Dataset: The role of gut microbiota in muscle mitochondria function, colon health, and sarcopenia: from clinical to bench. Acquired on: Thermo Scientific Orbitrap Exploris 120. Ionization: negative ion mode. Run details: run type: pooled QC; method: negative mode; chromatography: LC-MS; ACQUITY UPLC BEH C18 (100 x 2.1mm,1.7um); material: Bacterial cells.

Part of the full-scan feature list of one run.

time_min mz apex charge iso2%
0.31 602.1 1.0e6 1 -
0.31 777.5 6.9e5 - -
0.31 251.1 4.7e5 - -
0.31 273.0 4.1e5 - -
0.33 248.1 2.2e6 - -
0.33 184.1 2.1e6 - -
0.33 454.1 2.0e6 - -
0.33 278.1 1.6e6 - -
0.33 244.1 1.5e6 - -
0.33 151.0 1.4e6 - -
0.33 180.1 1.3e6 - -
0.33 276.1 1.3e6 - -
0.33 172.1 1.1e6 - -
0.33 237.1 9.1e5 - -
0.33 190.1 5.6e5 - -
0.33 243.2 5.4e5 - -
0.33 865.6 4.9e5 1 -
0.33 318.2 4.4e5 - -
0.33 140.0 4.2e5 - -
0.33 208.1 3.7e5 - -
0.33 303.0 3.6e5 - -
0.33 305.1 3.3e5 - -
0.33 389.1 2.6e5 - -
0.33 317.1 2.5e5 - -
0.33 868.5 2.0e5 - -
0.33 333.1 2.0e5 - -
0.34 200.1 1.9e6 - -
0.34 267.2 1.6e6 - -
0.34 313.2 1.4e6 1 -
0.34 269.2 1.4e6 - -
0.34 174.1 1.0e6 - -
0.34 178.1 8.6e5 - -
0.34 210.0 6.9e5 - -
0.34 953.6 5.7e5 1 -
0.34 909.6 5.6e5 1 -
0.34 997.6 5.5e5 - -
0.34 185.1 5.1e5 - -
0.34 527.2 4.7e5 - -
0.34 236.1 4.3e5 - -
0.34 1041.7 4.3e5 - -
0.34 869.6 3.3e5 - -
0.34 363.2 3.0e5 - -
0.34 310.2 2.7e5 - -
0.34 825.5 2.5e5 - -
0.34 303.2 2.1e5 - -
0.34 892.6 1.7e5 - -
0.34 162.1 1.1e5 - -
0.35 275.1 1.6e6 - -
0.35 382.1 1.1e6 - -
0.35 196.0 7.5e5 - -
0.35 98.0 6.3e5 - -
0.35 101.0 5.1e5 - -
0.36 340.1 6.9e5 - -
0.36 319.1 3.5e5 - -
0.36 348.1 3.1e5 - -
0.37 141.0 1.3e6 - -
0.37 780.4 1.4e5 - -
0.37 692.3 1.2e5 - -
0.37 77.0 1.2e5 - -
0.38 733.4 4.9e5 1 -
0.38 601.3 4.6e5 - -
0.38 391.1 3.7e5 - -
0.38 778.4 1.9e5 - -
0.38 693.4 1.6e5 - -
0.38 646.3 1.6e5 - -
0.38 760.4 1.5e5 - -
0.38 629.4 1.2e5 - -
0.39 145.0 2.2e6 1 -
0.39 315.1 8.7e5 - -
0.39 689.4 5.8e5 1 -
0.39 161.0 3.9e5 - -
0.39 649.4 1.6e5 - -
0.39 605.2 1.5e5 - -
0.40 195.0 1.5e6 - -
0.40 244.1 8.3e5 - -
0.40 237.0 7.7e5 - -
0.40 98.0 6.3e5 - -
0.41 240.0 2.6e6 - -
0.41 127.0 1.9e6 - -
0.41 377.2 1.4e6 - -
0.41 295.3 1.0e6 1 -
0.41 114.0 9.5e5 - -
0.41 128.0 8.8e5 - -
0.41 309.3 7.1e5 - -
0.41 131.0 5.3e5 - -
0.41 134.0 5.2e5 - -
0.41 379.2 4.6e5 - -
0.41 541.4 4.6e5 - -
0.41 363.2 4.5e5 - -
0.41 213.1 4.2e5 - -
0.41 585.4 2.2e5 - -
0.43 411.3 2.3e6 - -
0.43 137.0 1.9e6 - -
0.43 232.0 1.7e6 - -
0.43 267.2 1.7e6 - -
0.43 102.0 1.3e6 - -
0.43 269.2 1.2e6 - -
0.43 437.3 9.1e5 - -
0.43 351.2 7.6e5 - -
0.43 381.1 7.5e5 - -
0.43 178.1 6.2e5 - -
0.43 356.1 2.2e5 - -
0.43 427.3 2.2e5 - -
0.43 400.2 1.6e5 - -
0.43 561.4 1.2e5 - -
0.44 276.1 2.7e6 - -
0.44 282.1 2.0e6 - -
0.44 107.0 1.9e6 - -
0.44 385.2 1.5e6 - -
0.44 241.2 1.1e6 - -
0.44 154.0 1.0e6 - -
0.44 166.1 1.0e6 - -
0.44 83.0 9.6e5 - -
0.44 373.2 6.5e5 - -
0.44 139.0 5.9e5 - -
0.44 160.0 5.4e5 - -
0.44 170.0 5.3e5 - -
0.44 122.1 3.5e5 - -
0.44 409.1 2.6e5 - -
0.45 94.0 2.3e6 - -
0.45 303.2 1.7e6 - -
0.45 197.1 1.6e6 - -
0.45 163.0 1.5e6 - -
0.45 150.1 1.4e6 - -
0.45 138.0 1.3e6 - -
0.45 177.0 1.2e6 - -
0.45 117.0 8.4e5 - -
0.45 126.0 8.2e5 - -
0.46 285.1 2.4e6 - -
0.46 136.0 1.7e6 - -
0.46 143.1 1.5e6 - -
0.46 316.1 1.0e6 - -
0.46 303.0 6.2e5 - -
0.46 251.1 5.4e5 - -
0.46 478.2 4.6e5 - -
0.46 433.0 2.7e5 - -
0.46 391.2 2.3e5 - -
0.47 236.1 1.6e6 - -
0.47 291.1 1.0e6 - -
0.47 205.1 9.2e5 - -
0.47 254.1 9.0e5 - -
0.47 417.2 7.6e5 - -
0.47 332.2 6.0e5 - -
0.47 716.4 2.0e5 - -
0.48 257.1 2.6e6 - -
0.48 535.3 2.6e6 - -
0.48 217.1 1.9e6 - -
0.48 140.0 5.1e5 - -
0.48 375.1 3.0e5 - -
0.48 355.1 2.9e5 - -
0.49 267.1 2.2e6 - -
0.49 164.0 1.4e6 - -
0.49 123.0 1.2e6 - -
0.49 399.1 1.2e6 - -
0.49 367.0 1.2e6 - -
0.49 365.0 1.2e6 - -
0.49 401.1 1.1e6 - -
0.49 305.0 1.1e6 - -
0.49 345.1 1.0e6 1 -
0.49 271.2 9.8e5 - -
0.49 405.1 7.6e5 - -
0.49 327.1 5.5e5 - -
0.49 328.1 2.8e5 - -
0.50 359.0 2.5e6 1 -
0.50 247.1 2.1e6 - -
0.50 318.2 1.2e6 - -
0.50 109.0 7.8e5 - -
0.50 340.1 5.7e5 - -
0.50 211.1 5.3e5 - -
0.50 421.2 3.8e5 - -
0.51 317.1 1.5e6 - -
0.51 194.0 1.3e6 - -
0.51 212.1 7.5e5 - -
0.51 341.1 6.9e5 - -
0.51 311.2 4.3e5 - -
0.51 393.2 4.2e5 - -
0.51 390.2 4.0e5 - -
0.51 324.1 1.3e5 - -
0.53 208.1 1.6e6 - -
0.53 138.1 8.9e5 - -
0.53 347.2 7.3e5 - -
0.53 304.1 4.7e5 - -
0.53 384.2 2.8e5 - -
0.53 424.1 2.5e5 - -
0.53 103.0 2.5e5 - -
0.54 263.1 1.6e6 - -
0.54 210.1 6.1e5 - -
0.54 252.1 3.8e5 - -
0.54 336.1 2.4e5 - -
0.54 865.5 2.2e5 - -
0.54 341.3 2.1e5 - -
0.54 821.4 1.9e5 - -
0.54 673.4 1.8e5 - -
0.54 605.3 1.7e5 - -
0.54 381.1 1.5e5 - -
0.54 734.4 1.4e5 - -
0.55 133.1 2.0e6 - -
0.55 193.1 1.3e6 - -
0.55 213.1 4.6e5 - -
0.55 173.1 4.4e5 - -
0.55 368.1 2.1e5 - -
0.55 96.0 1.9e5 - -
0.55 628.3 1.5e5 - -
0.56 155.1 2.4e6 - -
0.56 290.2 1.5e6 - -
0.56 307.1 7.4e5 - -
0.56 215.2 4.3e5 - -
0.56 137.0 3.5e5 - -
0.56 396.1 2.2e5 - -
0.56 376.1 1.3e5 - -
0.57 527.3 2.1e6 1 -
0.57 281.1 2.0e6 1 26
0.57 167.1 1.9e6 - -
0.57 292.1 1.5e6 - -
0.57 362.1 1.5e6 - -
0.57 209.1 1.4e6 - -
0.57 176.0 1.3e6 - -
0.57 311.2 1.0e6 - -
0.57 86.0 9.4e5 - -
0.57 143.0 8.3e5 - -
0.57 139.1 7.8e5 - -
0.57 302.1 7.1e5 - -
0.57 140.1 5.4e5 - -
0.57 314.1 5.2e5 - -
0.57 266.1 2.6e5 - -
0.57 114.1 2.4e5 - -
0.57 322.1 2.0e5 - -
0.57 497.3 1.5e5 - -
0.57 105.0 1.5e5 - -
0.57 453.2 1.1e5 - -
0.58 189.0 1.8e6 - -
0.58 319.2 1.6e6 1 13
0.58 141.0 1.3e6 - -
0.58 154.0 1.1e6 - -
0.58 357.1 1.0e6 - -
0.58 150.1 9.0e5 - -
0.58 255.1 3.8e5 - -
0.58 469.2 3.6e5 - -
0.58 296.1 3.4e5 - -
0.58 298.1 2.9e5 - -
0.58 110.0 2.2e5 - -
0.58 352.1 2.0e5 - -
0.58 104.0 1.0e5 - -
0.59 232.0 2.6e6 - -
0.59 207.1 2.2e6 - -
0.59 159.1 1.6e6 - -
0.59 138.1 1.3e6 - -
0.59 99.0 1.1e6 - -
0.59 181.1 9.3e5 - -
0.59 256.2 5.0e5 - -
0.59 128.0 4.2e5 - -
0.59 92.1 1.8e5 - -
0.60 218.0 2.4e6 - -
0.60 164.0 1.5e6 - -
0.60 174.1 1.0e6 - -
0.60 206.0 1.0e6 - -
0.60 513.3 5.9e5 1 -
0.60 471.3 2.1e5 - -
0.60 329.1 1.5e5 - -
0.61 278.1 1.1e6 - -
0.61 229.1 6.7e5 - -
0.61 145.0 4.6e5 - -
0.62 262.1 2.6e6 - -
0.62 257.1 2.5e6 - -
0.62 179.1 2.3e6 - -
0.62 392.2 1.6e6 1 -
0.62 344.1 8.5e5 - -
0.62 331.1 6.2e5 - -
0.62 369.1 3.1e5 - -
0.62 363.2 2.6e5 - -
0.62 337.1 2.5e5 - -
0.62 447.2 1.8e5 - -
0.64 358.2 2.3e6 1 -
0.64 557.3 1.2e6 - -
0.64 248.6 1.0e6 - -
0.64 287.1 8.4e5 - -
0.64 267.1 5.5e5 - -
0.64 473.3 3.9e5 - -
0.64 350.2 3.7e5 - -
0.65 217.1 2.4e6 - -
0.65 198.0 1.6e6 - -
0.65 305.2 1.6e6 1 -
0.65 356.1 1.4e6 - -
0.65 303.1 1.3e6 - -
0.65 134.0 1.0e6 - -
0.65 517.3 9.0e5 - -
0.65 145.1 6.1e5 - -
0.65 170.0 4.9e5 - -
0.65 339.1 4.1e5 - -
0.65 388.2 3.3e5 - -
0.65 372.1 1.9e5 - -
0.65 107.0 1.7e5 - -
0.66 601.3 2.2e6 1 -
0.66 293.1 1.7e6 - -
0.66 80.0 1.4e6 - -
0.66 224.9 1.2e6 - -
0.66 122.0 1.0e6 - -
0.66 438.2 9.8e5 - -
0.66 329.2 9.4e5 - -
0.66 439.2 5.4e5 - -
0.66 413.1 5.2e5 - -
0.66 541.3 4.7e5 - -
0.66 312.1 2.2e5 - -
0.67 406.2 2.5e6 - -
0.67 301.1 1.3e6 - -
0.67 143.9 1.2e6 - -
0.67 125.0 1.1e6 - -
0.67 160.0 8.2e5 - -
0.67 308.1 8.0e5 - -
0.67 197.1 7.9e5 - -
0.67 208.1 5.8e5 - -
0.67 584.3 4.0e5 - -
0.67 291.1 3.1e5 - -
0.67 385.1 2.7e5 - -
0.68 97.0 1.9e6 - -
0.68 327.1 1.8e6 - -
0.68 133.1 1.6e6 - -
0.68 561.3 1.4e6 - -
0.68 135.0 8.3e5 - -
0.68 373.1 7.6e5 1 -
0.68 243.1 6.3e5 - -
0.68 246.1 5.1e5 - -
0.68 304.1 3.6e5 - -
0.69 429.2 2.5e6 1 -
0.69 247.1 1.9e6 - -
0.69 228.0 1.9e6 - -
0.69 399.1 1.5e6 1 -
0.69 366.1 1.5e6 - -
0.69 341.1 1.2e6 - -
0.69 347.2 8.5e5 - -
0.69 628.3 6.9e5 - -
0.69 585.3 5.6e5 - -
0.69 345.1 5.6e5 - -
0.69 323.1 4.1e5 - -
0.69 384.2 2.0e5 - -
0.69 371.2 1.7e5 - -
0.70 333.1 1.1e6 - -
0.70 322.1 8.5e5 - -
0.70 138.1 7.1e5 - -
0.70 491.1 6.2e5 - -
0.70 597.2 3.6e5 - -
0.70 215.2 1.8e5 - -
0.71 278.1 2.3e6 - -
0.71 605.3 1.3e6 1 -
0.71 672.3 7.1e5 - -
0.72 354.2 1.2e6 1 18
0.72 415.2 6.7e5 - -
0.72 255.2 5.8e5 - -
0.72 629.3 5.3e5 - -
0.72 357.2 5.1e5 - -
0.73 264.1 1.1e6 - -
0.73 367.2 8.1e5 1 -
0.75 343.1 2.0e6 - -
0.75 221.1 9.8e5 - -
0.75 403.2 4.0e5 - -
0.76 649.4 1.5e6 1 -
0.76 716.4 7.1e5 - -
0.76 319.1 6.7e5 - -
0.76 370.1 3.9e5 - -
0.76 632.4 3.6e5 - -
0.76 118.0 2.8e5 - -
0.76 324.1 2.7e5 - -
0.76 381.2 2.4e5 - -
0.76 372.2 2.2e5 - -
0.76 90.0 1.9e5 - -
0.77 300.1 1.7e6 - -
0.77 177.0 1.1e6 - -
0.77 393.1 6.2e5 - -
0.77 258.1 5.4e5 - -
0.77 140.0 4.6e5 - -
0.77 108.0 2.2e5 - -
0.77 316.1 1.5e5 - -
0.78 182.1 2.6e6 - -
0.78 309.1 2.1e6 1 -
0.78 359.1 1.5e6 - -
0.78 172.1 8.5e5 - -
0.78 75.0 7.0e5 - -
0.78 314.2 6.6e5 - -
0.78 412.2 3.8e5 - -
0.78 336.1 3.4e5 - -
0.78 462.2 3.3e5 - -
0.78 468.2 3.2e5 - -
0.78 326.1 2.3e5 - -
0.78 503.3 2.2e5 - -
0.78 355.2 2.1e5 - -
0.78 349.1 2.0e5 - -
0.78 376.2 1.9e5 - -
0.78 839.4 1.6e5 - -
0.79 777.4 1.3e6 1 12
0.79 293.1 1.2e6 1 -
0.79 693.4 1.0e6 1 -
0.79 124.0 7.8e5 - -
0.79 331.1 7.4e5 1 -
0.79 673.4 6.0e5 1 -
0.79 760.4 5.0e5 - -
0.79 717.4 3.7e5 - -
0.79 149.0 3.7e5 - -
0.79 282.1 2.8e5 - -
0.79 426.1 1.6e5 - -
0.80 305.1 1.0e6 - -
